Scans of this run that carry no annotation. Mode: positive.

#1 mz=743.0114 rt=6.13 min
strong (>30%): 102.042 124.049 133.052 146.056 177.067
medium (5-30%): 155.060 168.063 175.052 199.074 221.082

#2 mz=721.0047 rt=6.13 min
strong (>30%): 102.042 124.049 133.052 177.067
medium (5-30%): 117.062 146.056 155.059 168.064 175.051 221.082

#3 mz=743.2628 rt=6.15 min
strong (>30%): 102.076 124.091 133.097 177.127
medium (5-30%): 146.106 155.112 168.121 175.111 199.141 221.156

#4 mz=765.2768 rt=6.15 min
strong (>30%): 102.076 124.091 133.098 177.127
medium (5-30%): 146.106 155.112 168.121 175.111 199.142 221.157

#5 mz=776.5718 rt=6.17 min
strong (>30%): 102.114 124.137 133.147 177.193
medium (5-30%): 134.150 146.160 155.169 168.183 175.175 221.238

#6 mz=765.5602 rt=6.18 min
strong (>30%): 102.114 124.137 133.146 177.192
medium (5-30%): 146.159 155.169 168.182 175.175 199.214 221.238

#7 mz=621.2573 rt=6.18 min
strong (>30%): 102.114 124.137 133.147 177.192
medium (5-30%): 134.150 146.160 155.169 168.183 175.175 221.238

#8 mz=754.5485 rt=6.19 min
strong (>30%): 102.114 124.137 133.146 177.192
medium (5-30%): 134.149 146.160 155.169 168.182 199.215 221.237

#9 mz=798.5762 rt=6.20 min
strong (>30%): 102.112 124.134 133.144 177.188
medium (5-30%): 146.156 155.165 168.179 175.171 199.211 221.233

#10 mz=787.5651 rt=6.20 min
strong (>30%): 102.112 124.134 133.143 177.188
medium (5-30%): 146.156 155.165 168.179 175.171 199.210 221.233

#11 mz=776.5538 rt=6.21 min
strong (>30%): 102.112 124.134 133.143 177.188
medium (5-30%): 117.142 146.157 155.165 168.179 175.171 221.233

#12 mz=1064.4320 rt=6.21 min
strong (>30%): 133.143 177.188
medium (5-30%): 102.111 117.141 124.134 146.156 155.166 175.171 199.209 221.233

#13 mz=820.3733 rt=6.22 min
strong (>30%): 102.084 124.100 133.107 177.140
medium (5-30%): 146.116 155.123 168.132 175.123 199.156 221.172

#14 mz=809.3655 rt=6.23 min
strong (>30%): 102.083 124.100 133.107 177.139
medium (5-30%): 117.109 146.116 155.123 168.132 199.155 221.172

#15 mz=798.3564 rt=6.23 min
strong (>30%): 102.084 124.100 133.107 177.139
medium (5-30%): 146.116 155.123 168.132 175.122 199.155 221.172

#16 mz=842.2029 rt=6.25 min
strong (>30%): 102.061 124.073 133.078 146.084 177.100
medium (5-30%): 155.088 168.095 175.084 199.111 221.123

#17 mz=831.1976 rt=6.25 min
strong (>30%): 102.061 124.072 133.077 146.084 177.100
medium (5-30%): 155.088 168.096 175.084 199.112 221.123

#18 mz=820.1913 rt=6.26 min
strong (>30%): 102.061 124.073 133.077 146.084 177.100
medium (5-30%): 155.089 168.095 175.084 199.111 221.123

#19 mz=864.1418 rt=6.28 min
strong (>30%): 124.062 133.066 146.072 177.085
medium (5-30%): 102.052 155.075 168.081 175.070 199.095 221.105

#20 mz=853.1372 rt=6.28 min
strong (>30%): 102.052 124.062 133.066 177.085
medium (5-30%): 146.071 155.075 168.081 175.069 199.095 221.104

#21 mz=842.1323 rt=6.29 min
strong (>30%): 102.052 124.062 133.066 146.071 177.085
medium (5-30%): 155.075 168.082 175.070 199.095 221.104

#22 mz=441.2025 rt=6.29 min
strong (>30%): 102.052 124.061 133.066 177.085
medium (5-30%): 120.058 146.073 155.074 161.041 196.059 371.179

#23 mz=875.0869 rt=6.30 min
strong (>30%): 102.045 124.054 133.057 146.062 177.073
medium (5-30%): 117.066 155.064 168.069 199.081 221.089

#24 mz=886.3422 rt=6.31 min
strong (>30%): 102.045 124.054 133.057 177.073
medium (5-30%): 146.061 155.065 168.070 175.058 199.081 221.090

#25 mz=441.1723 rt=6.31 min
strong (>30%): 102.045 124.050 133.056
medium (5-30%): 111.049 131.041 134.059 146.063 155.061 177.073 185.787

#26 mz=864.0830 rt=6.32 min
strong (>30%): 102.045 124.053 133.057 146.061 177.073
medium (5-30%): 155.065 168.070 175.057 199.080 221.089

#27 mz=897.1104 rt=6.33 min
strong (>30%): 102.047 124.056 133.059 146.064 177.076
medium (5-30%): 155.067 168.072 175.060 199.085 221.093

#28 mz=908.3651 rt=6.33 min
strong (>30%): 102.047 124.055 133.059 146.064 177.076
medium (5-30%): 155.067 168.072 175.061 199.084 221.093

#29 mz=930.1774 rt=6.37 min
strong (>30%): 102.053 124.063 133.067 177.086
medium (5-30%): 146.073 155.077 168.082 175.071 199.096 221.106

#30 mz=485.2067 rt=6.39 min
strong (>30%): 102.049 124.057 133.062 177.080
medium (5-30%): 115.053 134.064 138.008 146.066 155.070 175.066

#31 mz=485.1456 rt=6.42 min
strong (>30%): 102.036 124.042 133.045 177.057
medium (5-30%): 131.029 146.048 152.010 155.047 174.019 196.022

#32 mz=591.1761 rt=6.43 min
strong (>30%): 102.036 124.042 133.045 146.048 177.057
medium (5-30%): 134.047 155.051 166.038 168.055 221.070

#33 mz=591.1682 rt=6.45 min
strong (>30%): 102.035 124.041 133.043 177.055
medium (5-30%): 134.045 144.030 146.047 155.049 168.052 221.067

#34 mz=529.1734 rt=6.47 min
strong (>30%): 102.039 124.046 133.049 177.063
medium (5-30%): 137.024 146.053 155.056 168.061 178.066 221.075

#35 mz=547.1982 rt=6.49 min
strong (>30%): 102.042 124.050 133.053 177.068
medium (5-30%): 137.998 146.058 155.060 166.048 196.038 221.083

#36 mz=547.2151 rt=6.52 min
strong (>30%): 102.046 124.054 133.058 146.063 177.074
medium (5-30%): 144.045 152.026 155.066 168.070 481.159

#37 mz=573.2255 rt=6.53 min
strong (>30%): 102.046 124.054 133.057 146.062 177.074
medium (5-30%): 144.045 155.067 166.054 168.070 221.091

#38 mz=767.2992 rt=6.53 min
strong (>30%): 124.054 133.058 144.046 166.054 177.074
medium (5-30%): 102.046 146.062 155.065 188.062 221.090

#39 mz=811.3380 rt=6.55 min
strong (>30%): 102.049 120.058 124.058 133.061 146.066 177.079 221.096
medium (5-30%): 144.049 166.060 175.064

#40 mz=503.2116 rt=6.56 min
strong (>30%): 102.049 124.056 133.061
medium (5-30%): 137.037 146.067 152.031 159.046 177.079 196.047 233.027

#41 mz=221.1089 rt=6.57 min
strong (>30%): 190.976 207.004 208.985
medium (5-30%): 162.948 178.940 178.976 191.974 196.948 208.006 209.984

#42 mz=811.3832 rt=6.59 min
strong (>30%): 133.069 144.057 146.074 166.068 177.089 221.109
medium (5-30%): 102.053 120.065 124.065 129.086

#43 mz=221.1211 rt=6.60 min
strong (>30%): 190.986 207.015 208.996
medium (5-30%): 151.012 162.956 180.966 191.989 192.980 208.016 214.967

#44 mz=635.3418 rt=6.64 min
strong (>30%): 102.061 124.073 133.077 144.068 146.085 177.101
medium (5-30%): 166.078 168.097 210.105 221.125

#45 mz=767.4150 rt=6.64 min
strong (>30%): 133.077 166.080 177.100
medium (5-30%): 102.059 124.075 144.067 146.082 168.096 210.101 232.114

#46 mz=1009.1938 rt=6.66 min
strong (>30%): 120.073 129.094 216.085 823.458
medium (5-30%): 187.060 259.090 716.398 772.941 823.964 840.337

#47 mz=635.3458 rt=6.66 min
strong (>30%): 102.062 124.072 133.078 144.068 166.079 177.101
medium (5-30%): 146.085 175.085 188.089 221.126

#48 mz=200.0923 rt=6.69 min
strong (>30%): 109.044 200.091
medium (5-30%): 106.058 107.064 108.035 110.048 149.012 185.069
weak (<5%): 115.045 156.068

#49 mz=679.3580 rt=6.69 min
strong (>30%): 102.060 124.071 133.076 177.100
medium (5-30%): 117.083 144.067 146.082 155.086 166.079 168.093

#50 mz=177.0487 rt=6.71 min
strong (>30%): 149.018
medium (5-30%): 121.025 150.021
weak (<5%): 93.030 122.027

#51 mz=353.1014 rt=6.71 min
strong (>30%): 186.000 195.005 204.010
medium (5-30%): 121.000 130.004 149.018 167.990 176.995 209.020 223.035

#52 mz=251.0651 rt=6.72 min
strong (>30%): 149.017
medium (5-30%): 121.024 130.005 139.010 150.020 166.973 176.995 178.971 204.009 238.953

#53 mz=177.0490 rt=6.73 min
strong (>30%): 121.024 149.018
medium (5-30%): 150.021
weak (<5%): 93.030 122.028

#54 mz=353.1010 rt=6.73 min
strong (>30%): 186.000 195.005 204.010
medium (5-30%): 102.990 120.999 130.005 149.018 167.990 176.995 223.035

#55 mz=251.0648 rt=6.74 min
strong (>30%): 149.017
medium (5-30%): 111.996 121.024 139.009 148.992 150.019 166.971 195.005 207.023 220.945

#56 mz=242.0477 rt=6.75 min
strong (>30%): 129.998 139.001 149.010 194.995
medium (5-30%): 111.987 171.995 180.996 203.996 207.014 225.020

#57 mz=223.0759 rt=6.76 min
strong (>30%): 149.012
medium (5-30%): 121.018 150.013
weak (<5%): 122.021

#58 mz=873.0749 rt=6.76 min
strong (>30%): 110.061 120.070 129.091 130.053 136.064 159.077 812.696
medium (5-30%): 144.063 183.134 813.026

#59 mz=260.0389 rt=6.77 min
strong (>30%): 129.998 139.002 149.010 185.992 194.995 204.000
medium (5-30%): 167.983 171.995 176.987 225.023

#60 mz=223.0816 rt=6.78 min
strong (>30%): 149.015
medium (5-30%): 121.021 150.017

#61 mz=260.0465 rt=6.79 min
strong (>30%): 120.996 130.002 149.015 185.995 195.000 204.004
medium (5-30%): 111.991 139.006 167.984 189.010

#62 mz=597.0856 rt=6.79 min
strong (>30%): 281.031 299.040 317.050
medium (5-30%): 102.061 133.077 177.100 251.004 282.033 300.044 393.020

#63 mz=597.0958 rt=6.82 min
strong (>30%): 281.036 299.046 317.056
medium (5-30%): 102.063 133.080 177.104 251.011 269.018 300.049 393.028

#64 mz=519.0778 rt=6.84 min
strong (>30%): 207.021 225.029 232.997 251.008 269.017 315.014 317.005 333.023
medium (5-30%): 177.102 297.000

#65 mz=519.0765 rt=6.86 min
strong (>30%): 149.014 189.009 207.020 225.031 232.997 251.008 269.015 297.000 315.011 333.020

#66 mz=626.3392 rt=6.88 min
strong (>30%): 622.994 623.995
medium (5-30%): 102.061 124.073 133.078 144.067 146.085 177.101 221.121 540.976

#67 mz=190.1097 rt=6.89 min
strong (>30%): 111.992 121.000 130.004 139.007 149.015
medium (5-30%): 93.985 102.988 121.022 160.981 181.010

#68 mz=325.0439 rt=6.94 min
strong (>30%): 149.017 195.001 204.008
medium (5-30%): 130.004 139.008 150.016 181.006 185.999 223.036 251.007

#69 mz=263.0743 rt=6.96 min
strong (>30%): 121.000 130.004 139.008 176.993 185.999 195.004 204.009 225.032
medium (5-30%): 93.985 149.016

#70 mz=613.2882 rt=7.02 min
strong (>30%): 102.066 133.083 177.109 188.099 202.080 311.130 313.146 323.129 325.148
medium (5-30%): 613.293

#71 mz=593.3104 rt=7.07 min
strong (>30%): 180.095 303.158
medium (5-30%): 181.097 301.142 304.160 343.151 344.159 468.229
weak (<5%): 124.072 299.048

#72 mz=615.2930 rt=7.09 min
strong (>30%): 133.080 177.106 202.074 313.138 325.140
medium (5-30%): 102.063 129.095 166.083 314.143 615.293

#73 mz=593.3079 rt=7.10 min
strong (>30%): 180.095 303.157
medium (5-30%): 181.098 299.049 301.140 304.160 343.151 344.156 468.228
weak (<5%): 124.073

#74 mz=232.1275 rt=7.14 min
strong (>30%): 188.067 203.090
medium (5-30%): 160.072 175.094 176.104 189.072 190.067 204.091 205.102 232.127

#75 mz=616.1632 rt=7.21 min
strong (>30%): 133.084 557.151 616.164
medium (5-30%): 144.074 146.090 166.086 177.107 254.139 313.142 558.153

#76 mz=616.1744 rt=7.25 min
strong (>30%): 557.159 616.175
medium (5-30%): 102.068 133.085 313.150 558.165
weak (<5%): 188.101 556.171 559.167 614.175

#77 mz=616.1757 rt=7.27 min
strong (>30%): 557.161 616.175
medium (5-30%): 558.164 559.166 614.181
weak (<5%): 102.067 133.086 146.092 166.090 177.110

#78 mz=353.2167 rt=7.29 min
strong (>30%): 149.022 186.006 195.011 204.018
medium (5-30%): 130.007 167.997 207.036 209.028 214.042 241.003

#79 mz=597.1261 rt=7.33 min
strong (>30%): 133.085 281.048 299.059 317.071
medium (5-30%): 102.068 146.090 177.112 269.031 303.168 393.047

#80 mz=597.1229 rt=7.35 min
strong (>30%): 133.085 269.031 281.048 299.061 317.071
medium (5-30%): 102.067 124.081 177.112 188.103 251.023

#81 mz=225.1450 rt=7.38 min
strong (>30%): 149.023
medium (5-30%): 121.029 150.026

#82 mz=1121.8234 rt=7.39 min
strong (>30%): 120.081 136.076 183.148 204.133 244.092 314.116 315.129 326.171 794.402 907.486

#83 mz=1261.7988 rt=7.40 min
strong (>30%): 136.075 204.133 314.117 315.126 326.170 454.227 631.339 794.401 907.485 1091.609

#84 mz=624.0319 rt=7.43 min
strong (>30%): 622.029
medium (5-30%): 540.005
weak (<5%): 393.970 413.977 455.985 475.993 477.988 558.016 624.031

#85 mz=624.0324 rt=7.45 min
strong (>30%): 622.029
medium (5-30%): 477.988 540.005
weak (<5%): 331.953 393.970 455.986 475.992 558.017 624.032

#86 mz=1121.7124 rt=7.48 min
strong (>30%): 120.081 136.075 204.134 244.092 314.116 315.128 326.170 454.229 631.337 794.403

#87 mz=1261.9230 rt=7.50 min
strong (>30%): 129.101 136.074 204.133 314.116 326.169 454.229 741.325 794.402 907.485 1020.575

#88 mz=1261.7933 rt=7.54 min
strong (>30%): 120.082 204.133 314.117 326.171 429.177 454.228 478.192 525.262 741.319 1020.571

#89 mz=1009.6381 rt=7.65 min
strong (>30%): 120.080 129.102 136.075 183.148 204.132 211.143 244.093 315.129 326.170 794.408

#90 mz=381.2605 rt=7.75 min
strong (>30%): 381.261
medium (5-30%): 135.928 171.062 173.076 173.107 177.057 195.019 241.152 299.055 331.209

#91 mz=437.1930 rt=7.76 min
strong (>30%): 437.192
medium (5-30%): 105.073 113.974 184.835 225.055 229.096 255.208 281.054 313.206 383.329

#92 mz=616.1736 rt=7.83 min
strong (>30%): 557.160 616.175
medium (5-30%): 124.082 133.087 146.093 177.112 306.140 437.211 558.166 614.170

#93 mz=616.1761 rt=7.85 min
strong (>30%): 557.155 616.176
medium (5-30%): 124.083 133.087 146.094 168.107 177.111 219.120 221.137 283.017

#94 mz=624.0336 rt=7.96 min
strong (>30%): 622.029
medium (5-30%): 540.005
weak (<5%): 331.952 393.969 455.986 475.992 477.989 558.015 624.032

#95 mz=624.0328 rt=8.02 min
strong (>30%): 622.029
medium (5-30%): 540.004 558.015
weak (<5%): 393.970 415.972 455.987 475.992 477.988 624.032

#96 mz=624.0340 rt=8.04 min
strong (>30%): 622.029
medium (5-30%): 477.988 540.006
weak (<5%): 393.968 413.975 415.971 455.987 475.993 558.014 624.032

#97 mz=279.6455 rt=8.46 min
strong (>30%): 104.107 112.990 118.921 136.930 149.025 154.942 162.946 180.955 184.072 198.965

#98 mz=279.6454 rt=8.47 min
strong (>30%): 104.106 112.992 118.920 136.932 154.939 184.073
medium (5-30%): 149.022 162.946 166.063 180.955

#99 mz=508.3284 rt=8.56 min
strong (>30%): 184.069
medium (5-30%): 104.105 124.997 166.060 185.073 490.317 508.329
weak (<5%): 186.074 325.267 491.321

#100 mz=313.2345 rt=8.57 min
strong (>30%): 313.234
medium (5-30%): 184.071 207.031 223.059 225.041
weak (<5%): 131.087 149.022 265.016 274.986 299.061

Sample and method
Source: Homo sapiens
MS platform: maXis
Study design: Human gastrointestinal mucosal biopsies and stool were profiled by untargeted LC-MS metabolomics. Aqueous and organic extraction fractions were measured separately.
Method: aqueous extract, maXis
Material: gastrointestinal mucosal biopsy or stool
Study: Human dataset
Tags: Human, Gastrointestinal tract
